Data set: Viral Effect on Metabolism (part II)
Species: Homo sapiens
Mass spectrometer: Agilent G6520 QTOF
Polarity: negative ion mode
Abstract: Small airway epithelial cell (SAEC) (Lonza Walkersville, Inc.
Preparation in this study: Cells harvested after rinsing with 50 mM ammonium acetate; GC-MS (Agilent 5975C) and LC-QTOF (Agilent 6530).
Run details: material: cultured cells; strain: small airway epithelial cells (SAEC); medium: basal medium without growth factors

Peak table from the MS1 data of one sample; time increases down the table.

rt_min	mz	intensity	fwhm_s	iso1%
21.17	477.330	8.7e2	17	-
21.17	417.269	8.0e2	17	-
21.17	418.245	7.9e2	15	-
21.17	197.035	7.7e2	9	-
21.19	432.265	1.2e3	75	-
21.19	338.985	7.7e2	17	-
21.20	583.341	1.1e3	138	-
21.20	196.994	8.5e2	40	-
21.20	192.071	7.8e2	18	-
21.22	276.223	1.5e3	58	-
21.22	397.863	8.7e2	30	-
21.22	253.216	7.7e2	42	-
21.24	270.882	9.5e2	9	-
21.25	442.014	1.7e3	13	-
21.27	463.289	1.2e3	63	-
21.27	358.878	1.2e3	31	-
21.27	196.905	1.1e3	52	-
21.27	592.326	7.5e2	16	-
21.29	276.221	1.6e3	98	-
21.29	195.033	1.0e3	75	-
21.30	171.138	1.1e3	239	-
21.32	214.914	1.3e3	69	-
21.35	271.028	8.9e2	19	-
21.37	275.102	8.2e2	9	-
21.39	337.232	1.1e3	8	-
21.39	445.288	7.8e2	19	-
21.40	365.237	1.3e3	40	-
21.40	263.037	1.1e3	14	-
21.42	274.879	1.0e3	53	-
21.42	291.214	7.8e2	39	-
21.45	448.270	9.8e2	44	-
21.45	297.027	7.8e2	30	-
21.49	94.980	8.3e2	6	-
21.50	489.278	1.0e3	30	-
21.54	312.989	9.0e2	23	-
21.54	475.301	8.3e2	24	-
21.54	477.335	8.0e2	8	-
21.55	209.067	1.3e3	11	-
21.55	461.286	1.2e3	47	-
21.55	414.872	8.2e2	35	-
21.60	448.276	7.9e2	8	-
21.62	270.882	1.0e3	24	-
21.64	175.162	1.1e3	42	-
21.64	192.070	1.0e3	19	-
21.64	254.903	9.7e2	16	-
21.64	272.883	8.0e2	8	-
21.64	197.037	7.6e2	16	-
21.65	423.277	1.1e3	16	-
21.65	477.326	1.1e3	7	-
21.70	288.913	1.2e3	21	-
21.70	391.247	1.2e3	15	-
21.70	198.952	1.2e3	22	-
21.70	235.180	1.0e3	24	-
21.70	270.879	9.5e2	10	-
21.72	249.021	1.7e3	48	-
21.72	461.290	1.0e3	7	-
21.74	188.938	8.7e2	34	-
21.74	112.984	7.9e2	17	-
21.74	232.177	7.8e2	57	-
21.75	445.292	7.9e2	13	-
21.77	475.296	1.0e3	32	-
21.77	253.068	9.6e2	10	-
21.77	271.083	7.7e2	8	-
21.79	173.077	1.0e3	113	-
21.80	196.903	8.0e2	11	-
21.82	235.182	1.1e3	28	-
21.82	180.996	8.4e2	11	-
21.87	274.879	1.4e3	12	-
21.89	414.875	9.8e2	18	-
21.89	312.902	8.6e2	25	-
21.90	599.377	1.1e3	113	40
21.95	214.912	1.4e3	20	-
21.95	356.991	1.1e3	8	-
21.95	196.993	9.3e2	40	-
21.97	608.381	8.6e2	55	-
21.97	549.978	7.6e2	11	-
21.99	358.880	1.3e3	27	-
21.99	176.979	8.4e2	46	-
21.99	448.266	8.3e2	13	-
22.00	908.053	8.0e2	33	-
22.00	197.036	7.8e2	19	-
22.02	134.971	1.5e3	78	-
22.02	270.883	1.1e3	18	-
22.02	463.280	1.0e3	17	-
22.02	591.336	9.7e2	150	-
22.05	176.930	1.5e3	33	-
22.05	297.029	9.0e2	15	-
22.07	288.911	1.1e3	7	-
22.09	168.964	8.9e2	38	-
22.09	592.327	8.2e2	48	-
22.09	441.874	8.0e2	9	-
22.12	263.038	1.2e3	28	-
22.12	271.026	1.0e3	30	-
22.17	255.024	7.6e2	28	-
22.19	391.247	8.8e2	19	-
22.22	489.274	8.5e2	9	-
22.24	473.280	1.3e3	52	-
22.24	205.051	8.6e2	9	-
22.24	254.952	8.3e2	14	-
22.25	116.999	9.7e2	18	-
22.25	463.288	9.1e2	23	-
22.27	461.289	1.1e3	86	-
22.27	196.994	9.2e2	21	-
22.27	304.169	8.9e2	77	-
22.27	235.182	7.7e2	43	-
22.29	475.301	9.3e2	18	-
22.29	364.889	8.6e2	20	-
22.29	515.260	7.6e2	16	-
22.30	255.020	8.1e2	6	-
22.32	214.914	1.4e3	23	-
22.32	288.909	1.3e3	15	-
22.32	294.887	1.1e3	22	-
22.32	297.023	9.5e2	8	-
22.32	115.076	7.8e2	55	-
22.34	398.860	1.2e3	11	-
22.35	263.039	1.0e3	16	-
22.37	380.903	1.3e3	59	-
22.39	417.270	9.3e2	43	-
22.39	365.238	9.0e2	7	-
22.39	489.276	8.2e2	5	-
22.39	448.992	7.7e2	12	-
22.40	114.926	1.0e3	100	-
22.40	605.996	9.2e2	113	-
22.40	253.070	8.2e2	7	-
22.42	275.105	1.1e3	21	-
22.42	347.212	7.7e2	20	-
22.44	318.261	1.4e3	78	-
22.44	192.069	9.9e2	48	-
22.44	176.976	8.6e2	17	-
22.45	456.826	1.1e3	10	43
22.45	188.937	7.7e2	20	-
22.45	379.907	7.5e2	21	-
22.47	196.902	1.0e3	6	-
22.47	197.037	9.4e2	18	-
22.49	132.996	9.4e2	47	-
22.49	280.903	8.9e2	30	-
22.50	255.021	8.0e2	23	-
22.50	441.869	7.5e2	32	-
22.52	298.912	8.2e2	24	-
22.55	288.913	1.1e3	13	-
22.55	275.104	8.2e2	8	-
22.57	432.264	9.9e2	59	-
22.59	578.813	8.9e2	31	-
22.59	195.031	8.1e2	26	-
22.59	205.054	8.0e2	23	-
22.60	271.028	1.0e3	10	-
22.60	297.026	9.8e2	25	-
22.60	391.245	9.6e2	13	-
22.62	186.979	1.5e3	10	-
22.62	364.889	8.2e2	21	-
22.62	270.931	7.7e2	5	-
22.64	173.078	1.2e3	60	-
22.64	254.905	1.2e3	72	-
22.65	374.850	8.3e2	15	-
22.67	174.057	1.4e3	10	-
22.67	330.994	9.5e2	23	-
22.67	391.253	8.1e2	11	-
22.69	191.020	9.9e2	31	-
22.70	263.035	9.5e2	35	-
22.72	284.267	1.5e3	27	-
22.72	456.830	1.4e3	42	-
22.74	463.291	9.0e2	29	-
22.77	475.298	8.2e2	28	-
22.79	114.926	1.1e3	31	-
22.79	270.935	7.5e2	12	-
22.79	241.216	7.5e2	26	-
22.80	423.274	1.0e3	55	-
22.82	215.036	7.7e2	69	-
22.84	196.908	1.0e3	13	-
22.84	196.992	9.5e2	6	-
22.84	450.311	8.7e2	15	-
22.85	365.242	8.6e2	17	-
22.85	354.856	8.0e2	37	-
22.87	391.248	8.0e2	29	-
22.89	456.833	1.5e3	9	-
22.89	263.041	9.3e2	17	-
22.89	281.248	9.1e2	17	-
22.90	202.053	8.5e2	29	-
22.90	517.850	8.1e2	36	-
22.90	272.884	7.6e2	10	-
22.92	116.998	1.2e3	31	-
22.94	448.269	9.4e2	44	-
22.95	195.036	9.3e2	9	-
22.95	286.047	8.7e2	29	-
22.97	475.300	9.0e2	18	-
22.99	441.868	8.7e2	24	-
23.00	112.985	9.5e2	35	-
23.02	412.826	1.2e3	11	40
23.02	275.106	9.1e2	59	-
23.04	284.269	1.7e3	24	-
23.04	881.024	1.6e3	766	-
23.04	435.287	1.6e3	39	-
23.04	337.235	1.5e3	38	-
23.04	227.202	1.5e3	21	-
23.04	957.972	1.5e3	4	-
23.04	253.216	1.4e3	26	-
23.04	271.026	1.2e3	10	-
23.04	119.136	1.1e3	56	-
23.04	254.958	8.8e2	9	-
23.04	583.337	7.9e2	21	-
23.05	196.904	1.1e3	10	-
23.05	473.274	9.0e2	8	-
23.05	441.872	8.0e2	26	-
23.07	288.908	1.7e3	9	-
23.07	260.919	1.5e3	122	-
23.07	450.317	1.0e3	8	-
23.07	448.265	9.4e2	22	-
23.09	364.891	8.9e2	26	-
23.12	259.922	1.6e3	9	-
23.12	412.820	1.2e3	11	-
23.14	432.260	9.0e2	7	-
23.14	519.848	8.7e2	54	-
23.15	473.279	1.2e3	44	-
23.17	447.270	1.2e3	7	-
23.19	263.037	1.1e3	20	-
23.19	345.012	8.1e2	43	-
23.19	196.992	8.0e2	7	-
23.19	254.020	7.8e2	9	-
23.20	196.908	1.3e3	8	-
23.20	195.033	1.1e3	19	-
23.20	255.022	9.6e2	26	-
23.24	272.882	8.2e2	14	-
23.27	297.028	9.8e2	44	-
23.30	192.070	1.2e3	27	-
23.30	638.783	7.8e2	14	-
23.32	202.054	8.2e2	15	-
23.34	473.274	1.3e3	8	-
23.34	314.882	7.7e2	13	-
23.37	284.269	1.2e3	8	-
23.37	298.913	7.9e2	29	-
23.37	494.938	7.7e2	11	-
23.40	196.904	1.4e3	68	-
23.40	248.973	1.2e3	23	-
23.40	253.070	1.1e3	24	-
23.40	254.903	1.1e3	7	-
23.40	432.264	1.0e3	96	-
23.40	176.978	9.6e2	35	-
23.42	439.874	1.3e3	70	-
23.42	463.285	8.2e2	23	-
23.44	908.052	8.8e2	232	-
23.47	449.292	1.6e3	7	-
23.47	288.914	1.5e3	30	-
23.47	205.053	7.6e2	24	-
23.49	271.080	8.7e2	41	-
23.50	168.965	1.1e3	82	-
23.50	253.068	1.0e3	18	-
23.50	494.932	9.8e2	13	-
23.52	605.997	9.1e2	76	-
23.54	288.909	1.8e3	11	-
23.54	121.129	1.3e3	215	-
23.54	254.958	9.1e2	10	-
23.55	449.289	1.7e3	105	-
23.55	176.976	8.4e2	14	-
23.55	461.283	8.4e2	17	-
23.57	198.956	1.6e3	54	-
23.57	272.938	8.2e2	18	-
23.57	354.857	7.6e2	15	-
23.59	260.917	1.4e3	8	-
23.62	364.889	8.9e2	57	-
23.62	241.217	8.8e2	45	-
23.62	463.291	8.3e2	15	-
23.62	413.872	7.9e2	12	-
23.64	337.234	1.2e3	57	-
23.64	435.282	1.2e3	8	-
23.64	957.975	7.9e2	13	-
23.65	439.871	1.2e3	8	-
23.65	1062.018	1.0e3	232	-
23.67	330.995	1.1e3	48	-
23.67	204.913	9.0e2	48	-
23.67	255.025	7.8e2	9	-
23.69	254.904	1.4e3	47	-
23.69	260.921	1.2e3	7	-
23.69	461.291	8.8e2	26	-
23.70	288.914	1.7e3	33	-
23.72	312.901	1.2e3	92	-
23.72	423.279	1.0e3	7	-
23.72	345.015	8.1e2	17	-
23.75	500.837	1.2e3	157	-
23.75	354.852	7.8e2	5	-
23.75	416.869	7.7e2	31	-
23.77	216.917	9.1e2	28	-
23.79	459.314	1.0e3	11	-
23.79	123.033	7.8e2	50	-
23.80	552.816	8.6e2	29	-
23.80	311.906	7.7e2	17	-
23.82	134.971	1.5e3	146	-
23.82	473.275	1.1e3	21	-
23.82	263.038	1.1e3	84	-
23.82	379.909	8.6e2	73	-
23.84	380.902	1.5e3	113	-
23.85	448.987	7.5e2	58	-
23.87	253.071	1.1e3	11	-
23.87	457.831	9.4e2	32	-
23.89	318.890	1.3e3	6	-
23.89	255.022	9.5e2	19	-
23.90	132.995	9.7e2	65	-
23.90	270.936	8.0e2	8	-
23.90	339.894	7.7e2	20	-
23.92	578.815	1.5e3	222	-
23.92	476.336	1.2e3	7	-
23.92	983.998	1.2e3	98	-
23.92	391.247	1.0e3	19	-
23.94	535.806	1.1e3	43	-
23.94	441.870	1.0e3	54	-
23.95	517.850	1.2e3	115	-
23.95	374.856	8.4e2	14	-
23.95	298.914	7.7e2	21	-
23.95	254.024	7.6e2	12	-
23.99	197.037	8.4e2	42	-
23.99	254.956	8.0e2	41	-
24.04	435.284	1.4e3	96	-
24.04	272.882	1.1e3	53	-
24.04	272.935	8.6e2	7	-
24.05	430.833	9.2e2	63	-
24.05	271.078	8.3e2	24	-
24.07	254.906	1.2e3	26	-
24.09	494.939	8.8e2	47	-
24.10	447.274	1.5e3	110	-
24.10	591.344	7.8e2	14	-
24.10	608.382	7.8e2	39	-
24.10	356.000	7.8e2	13	-
24.12	881.029	1.2e3	7	-
24.12	275.105	1.1e3	117	-
24.12	450.313	9.5e2	72	-
24.12	374.851	9.0e2	19	-
24.12	241.219	8.1e2	35	-
24.12	204.911	8.0e2	16	-
24.14	188.936	7.6e2	9	-
24.15	415.872	8.8e2	43	-
24.15	330.995	8.4e2	8	-
24.15	461.291	8.4e2	8	-
24.19	132.999	8.8e2	19	-
24.19	357.885	7.9e2	25	-
24.20	609.348	1.2e3	39	-
24.20	205.053	8.7e2	67	-
24.22	275.103	9.1e2	7	-
24.24	271.028	1.4e3	85	-
24.24	473.283	8.5e2	20	-
24.25	155.060	1.1e3	220	-
24.25	253.069	9.6e2	11	-
24.25	331.001	9.5e2	8	-
24.25	448.986	8.7e2	48	-
24.27	288.913	1.2e3	7	-
24.30	276.221	9.2e2	35	-
24.30	263.103	7.7e2	28	-
24.30	216.918	7.6e2	28	-
24.32	272.933	9.3e2	30	-
24.32	255.023	8.7e2	18	-
24.34	314.889	8.7e2	17	-
24.34	337.232	8.1e2	16	-
24.34	457.826	7.8e2	10	-
24.35	253.072	9.3e2	5	-
24.35	391.241	8.8e2	9	-
24.40	272.884	1.1e3	10	-
24.40	281.249	9.1e2	18	-
24.42	114.926	1.2e3	229	-
24.42	254.904	1.2e3	11	-
24.42	168.964	1.1e3	7	-
24.42	276.928	7.9e2	10	-
24.44	535.806	9.0e2	16	-
24.44	364.886	8.5e2	16	-
24.45	441.874	9.1e2	10	-
24.47	288.914	1.6e3	11	-
24.47	364.891	1.0e3	14	-
24.49	196.993	1.1e3	108	-
24.49	286.047	9.0e2	123	-
24.49	450.318	8.4e2	7	-
24.49	609.355	7.8e2	6	-
24.50	272.937	1.1e3	17	-
24.50	577.818	7.7e2	98	-
24.50	418.252	7.7e2	22	-
24.52	391.248	7.6e2	32	-
24.54	248.972	1.3e3	55	-
24.54	354.856	9.2e2	44	-
24.54	458.831	8.3e2	105	-
24.54	371.869	8.3e2	27	-
24.55	227.200	1.0e3	15	-
24.55	591.335	8.4e2	18	-
24.55	272.880	8.3e2	10	-
24.57	473.844	1.4e3	172	-
24.57	434.970	1.4e3	212	-
24.57	535.808	1.1e3	48	-
24.57	271.075	8.6e2	8	-
24.59	359.878	8.0e2	28	-
24.60	249.023	1.6e3	8	-
24.60	254.904	1.2e3	6	-
24.60	354.855	9.5e2	27	-
24.62	215.037	8.8e2	19	-
24.64	116.996	1.0e3	7	-
24.67	609.350	1.4e3	77	-
24.67	330.996	1.0e3	15	-
24.67	272.934	8.6e2	24	-
24.67	536.806	8.5e2	86	-
24.67	489.285	7.7e2	16	-
24.69	167.024	9.2e2	45	-
24.72	271.026	1.3e3	19	-
24.72	442.871	7.7e2	8	-
24.74	253.070	1.0e3	21	-
24.74	457.830	9.9e2	72	-
24.75	380.902	1.5e3	46	-
